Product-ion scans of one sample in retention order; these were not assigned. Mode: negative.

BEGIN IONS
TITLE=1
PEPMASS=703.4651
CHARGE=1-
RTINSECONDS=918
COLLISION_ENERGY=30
60.9189 47
100.9326 80
106.0844 50
107.9779 51
114.8730 55
115.9197 88
133.0949 49
143.1791 49
158.9750 100
668.2973 58
END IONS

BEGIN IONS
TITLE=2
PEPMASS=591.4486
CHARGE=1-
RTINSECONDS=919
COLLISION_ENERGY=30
53.9844 8
90.0554 10
105.0295 8
192.2332 9
210.9120 100
284.7838 9
289.2425 9
413.8802 8
482.8286 8
488.2036 8
END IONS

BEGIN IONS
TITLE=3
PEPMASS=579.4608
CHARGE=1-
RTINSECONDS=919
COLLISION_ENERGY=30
59.0127 100
151.9163 28
211.2520 30
355.8834 33
487.7501 36
549.5583 33
END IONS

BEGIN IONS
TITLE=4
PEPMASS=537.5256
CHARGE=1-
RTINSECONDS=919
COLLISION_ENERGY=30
59.0127 100
61.9871 11
91.0209 11
92.9999 8
94.8830 7
104.8556 9
127.9694 9
148.0339 7
180.1016 8
213.0942 22
213.1070 37
289.0164 9
350.6560 8
395.6990 8
438.1765 9
507.5161 40
537.5250 57
END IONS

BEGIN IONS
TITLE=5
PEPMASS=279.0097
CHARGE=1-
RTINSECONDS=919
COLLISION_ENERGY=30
128.0092 100
210.9136 8
210.9232 43
232.9246 11
END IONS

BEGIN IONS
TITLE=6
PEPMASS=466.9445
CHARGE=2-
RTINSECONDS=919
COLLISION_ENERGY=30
71.2854 6
79.1341 6
86.8289 6
87.0441 18
88.9264 6
95.6534 6
134.8948 7
156.1016 7
168.1650 7
208.6993 7
210.4068 18
210.4175 100
227.3128 6
237.8163 7
302.6027 26
347.0437 8
423.4208 56
437.4371 61
END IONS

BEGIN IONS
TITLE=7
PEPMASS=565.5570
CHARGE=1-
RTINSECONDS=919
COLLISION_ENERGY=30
58.8987 14
59.0128 100
91.0210 26
178.9416 18
219.8928 16
293.1045 15
427.4482 17
465.9047 18
535.5468 22
539.1511 17
558.0972 18
565.5558 76
END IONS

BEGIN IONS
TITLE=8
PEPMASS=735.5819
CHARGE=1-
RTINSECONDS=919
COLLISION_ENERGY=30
61.9874 77
89.9551 67
101.9930 75
168.1146 77
254.7503 88
264.1996 89
271.2140 79
286.8775 84
348.8788 79
403.0520 82
484.8049 82
495.2881 78
523.9611 85
547.3051 88
655.1016 100
END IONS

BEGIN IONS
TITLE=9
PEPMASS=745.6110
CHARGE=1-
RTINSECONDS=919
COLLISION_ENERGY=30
93.9855 9
131.9061 8
210.7592 100
214.8900 8
284.3488 8
298.2997 9
558.2714 8
642.1291 7
699.6031 21
END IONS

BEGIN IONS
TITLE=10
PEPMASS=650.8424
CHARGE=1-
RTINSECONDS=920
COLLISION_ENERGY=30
61.9873 37
77.1124 39
100.9323 85
115.9196 100
158.9745 50
314.7495 36
315.1944 37
END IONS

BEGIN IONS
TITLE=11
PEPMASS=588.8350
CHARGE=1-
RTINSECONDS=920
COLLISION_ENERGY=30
57.0574 84
201.9767 98
234.1908 100
514.7177 95
518.3721 90
526.9792 90
577.1031 96
END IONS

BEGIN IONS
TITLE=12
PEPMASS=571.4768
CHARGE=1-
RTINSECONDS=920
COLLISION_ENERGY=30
113.0373 81
132.0821 85
173.2143 83
280.8341 84
309.1456 91
460.4032 92
466.9452 100
529.9921 84
END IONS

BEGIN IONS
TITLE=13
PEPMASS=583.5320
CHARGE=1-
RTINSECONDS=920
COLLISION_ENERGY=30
65.9555 11
91.0210 12
93.0166 51
142.0138 11
344.7709 12
424.1490 15
583.5283 100
END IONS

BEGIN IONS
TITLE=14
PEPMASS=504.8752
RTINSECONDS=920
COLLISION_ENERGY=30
92.9836 85
178.2003 87
187.1465 100
260.0132 92
312.3836 92
END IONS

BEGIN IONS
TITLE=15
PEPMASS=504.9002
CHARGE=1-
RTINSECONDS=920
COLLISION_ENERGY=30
59.9716 73
71.0754 89
127.1070 75
208.8003 85
242.9098 83
328.2643 87
388.3880 82
401.3416 81
478.8747 100
END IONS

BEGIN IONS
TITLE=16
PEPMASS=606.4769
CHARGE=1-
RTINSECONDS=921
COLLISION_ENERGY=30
58.9178 28
61.9873 100
113.9989 28
169.9039 30
433.1727 33
598.0800 30
END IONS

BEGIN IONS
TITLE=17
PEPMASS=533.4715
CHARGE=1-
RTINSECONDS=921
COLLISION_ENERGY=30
61.9873 100
106.9246 77
186.1636 87
254.3114 78
301.7082 98
END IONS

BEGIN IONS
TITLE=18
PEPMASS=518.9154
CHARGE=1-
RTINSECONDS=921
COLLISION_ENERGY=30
61.9249 75
131.1652 93
372.7264 97
393.3158 100
END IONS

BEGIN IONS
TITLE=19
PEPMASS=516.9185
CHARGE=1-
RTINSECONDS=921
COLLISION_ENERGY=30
54.9037 69
133.8257 78
203.0328 73
357.0311 100
374.1078 81
405.8775 90
441.8970 82
491.2290 79
END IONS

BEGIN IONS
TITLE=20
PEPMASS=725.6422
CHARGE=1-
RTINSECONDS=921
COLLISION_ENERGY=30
51.0314 7
64.9254 8
126.8492 8
196.1583 8
210.8797 100
250.0505 8
426.9177 9
453.7427 8
510.6955 8
575.9147 8
684.4878 8
719.1512 9
END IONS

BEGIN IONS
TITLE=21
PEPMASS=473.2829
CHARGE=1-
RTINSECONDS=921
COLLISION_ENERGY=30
58.9831 3
138.9128 4
168.0127 4
210.8827 5
473.2826 100
END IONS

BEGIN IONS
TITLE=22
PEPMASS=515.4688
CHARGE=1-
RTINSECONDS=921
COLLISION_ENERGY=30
97.9529 7
199.9102 9
210.8046 15
210.8154 100
210.8315 13
261.7814 10
338.9183 8
353.6924 8
END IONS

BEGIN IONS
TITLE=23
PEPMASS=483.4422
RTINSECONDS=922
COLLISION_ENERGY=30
51.9290 6
59.0127 19
64.9212 6
89.8650 8
91.9350 7
99.1367 8
113.1063 7
258.0022 7
467.3927 13
483.4417 100
END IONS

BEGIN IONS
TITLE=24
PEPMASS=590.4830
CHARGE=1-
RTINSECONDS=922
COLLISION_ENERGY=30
61.9872 29
63.9071 7
77.0033 7
79.9294 8
210.8676 13
210.8853 100
210.8971 15
494.4134 10
END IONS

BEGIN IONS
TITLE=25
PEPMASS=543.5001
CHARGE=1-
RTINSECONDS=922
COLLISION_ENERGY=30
61.9478 8
100.9891 9
141.8997 9
147.8841 9
211.0019 100
211.0143 14
286.3549 9
508.7984 10
541.1447 9
END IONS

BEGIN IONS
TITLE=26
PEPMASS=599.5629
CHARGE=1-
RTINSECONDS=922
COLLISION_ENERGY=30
53.9020 68
88.9312 68
91.0210 100
93.9128 69
99.8699 66
118.0589 70
357.6838 71
392.9934 68
401.8804 65
412.4803 87
491.4809 62
END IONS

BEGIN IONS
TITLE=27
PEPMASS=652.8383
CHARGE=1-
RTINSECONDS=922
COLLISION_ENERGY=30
56.9355 33
61.9872 75
68.9060 34
100.9326 84
115.9198 100
158.9748 49
250.9088 36
END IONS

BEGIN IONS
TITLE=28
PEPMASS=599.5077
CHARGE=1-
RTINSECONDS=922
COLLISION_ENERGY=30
74.0884 40
91.0210 100
131.8615 57
178.8083 47
223.2750 46
245.1627 44
402.2461 50
413.7354 53
474.8494 50
497.3054 51
END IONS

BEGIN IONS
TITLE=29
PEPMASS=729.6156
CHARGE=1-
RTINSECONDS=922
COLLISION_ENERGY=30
430.7560 86
473.1389 100
486.0572 77
692.8511 80
724.6730 91
END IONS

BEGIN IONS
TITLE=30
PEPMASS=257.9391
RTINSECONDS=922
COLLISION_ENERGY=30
75.9994 2
123.8455 2
128.0092 25
145.9406 2
162.1808 2
171.9558 3
243.0173 2
257.9389 100
END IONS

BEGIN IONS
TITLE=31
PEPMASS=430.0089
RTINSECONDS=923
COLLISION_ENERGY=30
72.0275 9
73.1069 8
74.9976 9
128.0092 100
163.2021 11
193.8561 9
255.1217 10
279.0103 9
352.9010 9
365.9467 8
391.4271 10
END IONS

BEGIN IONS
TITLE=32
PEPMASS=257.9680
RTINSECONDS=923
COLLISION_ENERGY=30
54.9774 6
71.0069 7
127.9056 7
128.0092 100
142.0532 9
145.9407 10
162.1733 7
171.9555 15
END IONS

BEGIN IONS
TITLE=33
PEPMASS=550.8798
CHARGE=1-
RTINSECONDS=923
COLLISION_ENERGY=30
59.0128 100
61.0375 44
102.9205 40
128.0206 39
133.9531 41
162.1921 46
437.8729 63
490.5298 51
END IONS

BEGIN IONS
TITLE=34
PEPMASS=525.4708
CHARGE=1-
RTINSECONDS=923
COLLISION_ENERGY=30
91.0210 74
93.0001 16
95.0750 12
95.9619 12
190.2039 15
193.7878 13
211.9923 13
212.7735 67
212.7864 33
235.0532 12
277.9969 15
378.0173 15
401.4863 18
409.5045 14
433.4417 14
509.4400 100
END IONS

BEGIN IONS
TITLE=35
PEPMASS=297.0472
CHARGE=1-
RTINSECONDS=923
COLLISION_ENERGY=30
69.9871 13
84.9160 13
216.0240 13
232.9243 27
281.0161 31
295.2424 16
297.0465 100
END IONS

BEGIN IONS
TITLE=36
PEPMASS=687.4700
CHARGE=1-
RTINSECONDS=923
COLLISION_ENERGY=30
55.9406 43
57.0894 51
68.9945 42
79.9524 39
100.9326 69
112.9846 73
115.0052 46
115.9199 100
155.1731 43
158.9748 57
187.2269 43
494.1414 50
566.4388 54
600.8668 60
END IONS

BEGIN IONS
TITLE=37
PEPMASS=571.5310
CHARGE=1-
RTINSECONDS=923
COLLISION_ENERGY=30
61.9922 98
91.0210 99
223.0537 92
274.1383 100
END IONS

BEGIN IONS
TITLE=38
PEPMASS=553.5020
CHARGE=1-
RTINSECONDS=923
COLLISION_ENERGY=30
59.0127 19
60.9573 17
61.9873 20
61.9904 16
91.0210 100
99.0077 23
112.9059 16
125.1385 16
130.8954 16
145.8842 16
259.7995 17
306.8091 18
307.3734 17
319.2130 19
491.4804 18
537.4704 85
553.5040 25
END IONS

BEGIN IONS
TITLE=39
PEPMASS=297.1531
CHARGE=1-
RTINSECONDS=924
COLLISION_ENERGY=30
106.1433 1
147.0833 1
232.9246 1
264.9837 1
281.0161 2
297.1530 100
END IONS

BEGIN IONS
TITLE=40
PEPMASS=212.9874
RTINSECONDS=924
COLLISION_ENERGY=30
61.9869 4
72.0902 3
93.0336 5
112.9846 4
118.9232 46
128.0092 100
166.9931 6
168.9887 38
END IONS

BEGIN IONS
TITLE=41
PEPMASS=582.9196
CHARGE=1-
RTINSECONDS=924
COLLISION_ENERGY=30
63.0387 43
91.0211 59
93.0168 46
94.9382 42
100.9325 73
115.9198 100
157.8759 41
235.1063 44
380.9830 46
578.2816 45
END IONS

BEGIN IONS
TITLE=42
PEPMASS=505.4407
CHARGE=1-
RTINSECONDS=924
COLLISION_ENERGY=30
66.0372 72
72.0247 83
93.8985 78
189.8836 87
257.9346 82
430.8702 84
461.4724 100
END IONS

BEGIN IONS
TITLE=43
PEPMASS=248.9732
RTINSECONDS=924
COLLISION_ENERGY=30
112.9846 2
248.9731 100
END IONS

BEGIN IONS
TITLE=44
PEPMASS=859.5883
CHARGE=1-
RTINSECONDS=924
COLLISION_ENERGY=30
61.9700 6
100.9325 65
115.9197 100
148.1150 7
158.9746 68
171.1348 7
237.7533 9
244.2489 7
257.7249 7
307.7488 8
683.4987 8
700.9296 8
END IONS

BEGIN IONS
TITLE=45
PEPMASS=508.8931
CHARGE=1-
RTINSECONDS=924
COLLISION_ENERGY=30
59.0127 100
72.0286 8
90.9240 7
211.1497 34
211.1625 55
350.7482 7
375.0340 7
479.4836 52
END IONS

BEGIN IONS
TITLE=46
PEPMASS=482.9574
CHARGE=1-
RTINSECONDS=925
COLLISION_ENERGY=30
59.0128 100
65.9764 12
67.9905 16
68.9835 14
90.0898 15
264.2885 16
276.6972 18
303.3664 14
393.4125 26
452.4549 19
455.5228 16
467.3919 24
END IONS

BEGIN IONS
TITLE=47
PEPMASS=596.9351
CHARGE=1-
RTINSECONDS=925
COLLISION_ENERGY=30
110.9663 83
125.1596 79
180.7924 67
202.1692 75
234.9117 100
397.1032 89
520.1435 79
566.3052 88
END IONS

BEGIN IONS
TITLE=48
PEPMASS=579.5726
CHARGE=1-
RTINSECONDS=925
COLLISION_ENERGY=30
59.0127 70
88.8974 21
91.0209 28
116.0008 20
124.0447 24
156.1134 23
171.8192 23
202.9675 22
244.1866 22
260.1987 23
420.2393 25
579.5726 100
END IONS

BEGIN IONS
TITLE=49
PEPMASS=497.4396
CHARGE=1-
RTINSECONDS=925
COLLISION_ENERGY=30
58.9999 13
59.0128 35
91.0210 69
264.7136 17
313.2744 15
467.4766 22
481.4082 100
END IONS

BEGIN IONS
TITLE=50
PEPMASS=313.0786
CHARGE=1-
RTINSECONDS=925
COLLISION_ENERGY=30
56.0657 5
57.0577 4
59.0127 8
74.9897 7
83.1078 6
91.0210 100
170.8081 5
177.1426 5
212.1477 45
299.8476 5
END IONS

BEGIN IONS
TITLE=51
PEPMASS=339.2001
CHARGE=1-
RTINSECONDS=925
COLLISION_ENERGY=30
204.0350 2
210.9664 5
210.9790 25
339.1999 100
END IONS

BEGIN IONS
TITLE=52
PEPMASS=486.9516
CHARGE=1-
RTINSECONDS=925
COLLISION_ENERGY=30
53.6513 27
68.7176 30
92.8407 33
135.5962 34
143.4712 30
153.4105 29
259.6519 35
302.5873 52
302.6087 100
363.7438 28
END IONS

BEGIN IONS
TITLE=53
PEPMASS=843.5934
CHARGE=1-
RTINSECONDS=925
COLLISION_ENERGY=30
72.0664 9
72.9736 8
100.9326 75
114.0740 10
115.9197 100
136.8994 9
158.9748 77
168.0428 20
187.1203 10
237.0405 10
258.7853 12
270.1409 10
283.9020 9
455.0945 12
679.7838 11
728.9035 12
769.0555 10
783.6362 14
END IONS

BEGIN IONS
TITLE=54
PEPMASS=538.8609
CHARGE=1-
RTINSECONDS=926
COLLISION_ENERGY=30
59.0128 100
91.0209 24
155.9367 23
431.8495 25
466.2407 19
508.5178 23
523.4540 36
END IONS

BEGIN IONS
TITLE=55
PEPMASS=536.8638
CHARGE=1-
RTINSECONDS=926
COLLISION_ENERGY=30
59.0128 63
73.0165 18
92.0218 17
104.8741 18
173.8271 16
208.1942 20
210.9855 100
210.9982 90
227.0771 18
296.0066 18
400.8639 20
417.7539 17
421.6841 17
432.3559 20
479.9048 19
501.8780 17
END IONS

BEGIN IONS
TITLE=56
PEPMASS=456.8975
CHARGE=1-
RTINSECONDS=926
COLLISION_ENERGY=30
61.9976 41
65.0271 36
93.0167 100
145.9381 35
221.7556 41
344.0968 38
345.7016 44
381.4557 37
END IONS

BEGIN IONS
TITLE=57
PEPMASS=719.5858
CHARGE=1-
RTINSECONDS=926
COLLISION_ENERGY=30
87.9003 77
134.9137 83
165.1072 82
213.0347 97
245.2637 77
284.8740 92
319.1564 93
397.6852 77
563.4610 88
588.5494 100
END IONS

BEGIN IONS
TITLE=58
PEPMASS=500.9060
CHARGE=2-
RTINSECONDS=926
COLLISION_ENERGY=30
71.0286 11
90.5640 11
91.2565 13
93.0166 20
103.8097 11
117.2902 13
117.5384 12
155.2084 10
162.2425 14
210.2494 100
210.2621 89
210.2699 20
213.3390 12
236.8164 13
302.6046 47
480.4300 13
END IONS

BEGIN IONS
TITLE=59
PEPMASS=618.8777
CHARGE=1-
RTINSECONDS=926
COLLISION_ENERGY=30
61.9873 78
83.0743 32
90.1133 31
98.0439 40
100.9326 94
112.9842 44
115.9197 100
158.9749 63
188.1716 39
215.1808 43
307.8873 40
312.0050 38
394.3264 39
448.8370 42
567.9780 40
END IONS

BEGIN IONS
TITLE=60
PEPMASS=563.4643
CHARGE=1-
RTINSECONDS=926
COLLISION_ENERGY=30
85.0865 5
139.1371 5
210.2623 100
277.7061 6
381.4547 5
495.4799 8
END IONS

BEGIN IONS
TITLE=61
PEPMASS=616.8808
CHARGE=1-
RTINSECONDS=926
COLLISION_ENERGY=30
100.9326 88
115.9196 82
134.8420 47
158.9747 100
187.0514 55
209.0811 67
226.1013 46
239.9553 54
246.1463 53
286.7723 60
344.8747 58
345.0285 50
374.2018 55
538.6795 53
END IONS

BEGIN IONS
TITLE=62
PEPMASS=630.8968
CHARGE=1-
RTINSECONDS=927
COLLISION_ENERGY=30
76.0619 70
100.9328 94
101.9876 75
115.9197 84
139.0708 88
259.1340 76
300.2455 87
322.3767 73
597.6636 100
603.9247 84
603.9830 92
END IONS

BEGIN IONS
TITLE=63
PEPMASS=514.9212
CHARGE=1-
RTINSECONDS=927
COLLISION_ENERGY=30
84.0718 92
91.9640 89
170.1964 98
205.2544 100
END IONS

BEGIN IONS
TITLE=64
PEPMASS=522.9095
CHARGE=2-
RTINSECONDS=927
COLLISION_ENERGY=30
74.7686 8
123.2808 7
130.6161 8
153.3039 7
187.0172 8
193.7796 8
197.3127 7
210.8346 100
302.5993 26
381.4724 8
406.1054 7
415.5894 8
455.4109 9
479.4838 14
493.4994 18
744.7441 9
791.5632 9
812.4993 9
END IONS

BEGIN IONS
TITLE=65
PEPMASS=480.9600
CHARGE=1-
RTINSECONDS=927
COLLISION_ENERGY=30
59.0127 100
73.0284 4
87.8612 3
96.0110 3
197.1810 3
212.2426 11
212.2556 16
341.1925 4
364.3925 3
409.3129 6
435.4571 5
437.4366 3
451.4523 41
END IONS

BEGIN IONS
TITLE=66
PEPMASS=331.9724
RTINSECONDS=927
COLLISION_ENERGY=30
128.0091 100
159.9379 24
190.9316 34
217.9793 72
312.2043 32
END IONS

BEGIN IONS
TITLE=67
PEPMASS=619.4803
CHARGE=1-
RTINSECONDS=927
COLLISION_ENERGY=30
71.0684 65
102.0240 79
115.9199 79
150.9880 100
158.9431 74
160.0911 77
167.0581 73
262.1445 71
547.7583 86
END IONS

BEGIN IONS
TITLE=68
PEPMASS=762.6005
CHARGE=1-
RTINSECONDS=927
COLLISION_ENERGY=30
61.9872 100
112.9846 6
114.0710 4
117.9031 4
253.9144 4
339.1013 4
368.7052 4
456.6785 4
END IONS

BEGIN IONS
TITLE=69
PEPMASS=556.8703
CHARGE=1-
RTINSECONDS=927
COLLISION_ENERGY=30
90.0045 20
93.0168 70
102.0554 27
206.2271 22
212.7523 100
274.0486 21
503.5012 24
END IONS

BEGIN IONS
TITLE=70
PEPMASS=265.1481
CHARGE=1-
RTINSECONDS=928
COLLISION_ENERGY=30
96.9590 12
112.9843 6
125.9808 3
170.0869 3
212.9227 7
212.9350 17
237.2816 3
265.1479 100
END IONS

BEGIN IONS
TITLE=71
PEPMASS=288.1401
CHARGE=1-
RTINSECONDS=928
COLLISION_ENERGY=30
100.9325 18
202.0300 21
245.0855 100
262.8664 18
END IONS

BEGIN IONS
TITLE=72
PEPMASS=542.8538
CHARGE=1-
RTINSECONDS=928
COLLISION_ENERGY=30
52.9967 54
58.9764 55
60.9317 52
61.9504 48
76.0130 50
80.0593 49
90.1199 48
93.0165 100
163.8469 44
316.2651 55
END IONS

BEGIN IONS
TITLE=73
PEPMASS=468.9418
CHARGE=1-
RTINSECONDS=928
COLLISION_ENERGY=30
59.0127 100
72.9920 46
83.9283 36
104.8824 36
237.8211 36
258.2712 39
279.3323 44
310.6712 38
360.4342 44
424.4237 59
END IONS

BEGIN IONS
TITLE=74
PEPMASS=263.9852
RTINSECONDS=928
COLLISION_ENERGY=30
56.9586 3
63.9743 3
125.9194 4
128.0092 100
152.9783 4
END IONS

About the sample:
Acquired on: Thermo Q Exactive HF-X Orbitrap
Sample: method: reversed phase C30, polarity switching; run type: pooled QC; sec fraction: QC Pool; material: Blood (plasma); sample source: Plasma VLDL Fraction
Title: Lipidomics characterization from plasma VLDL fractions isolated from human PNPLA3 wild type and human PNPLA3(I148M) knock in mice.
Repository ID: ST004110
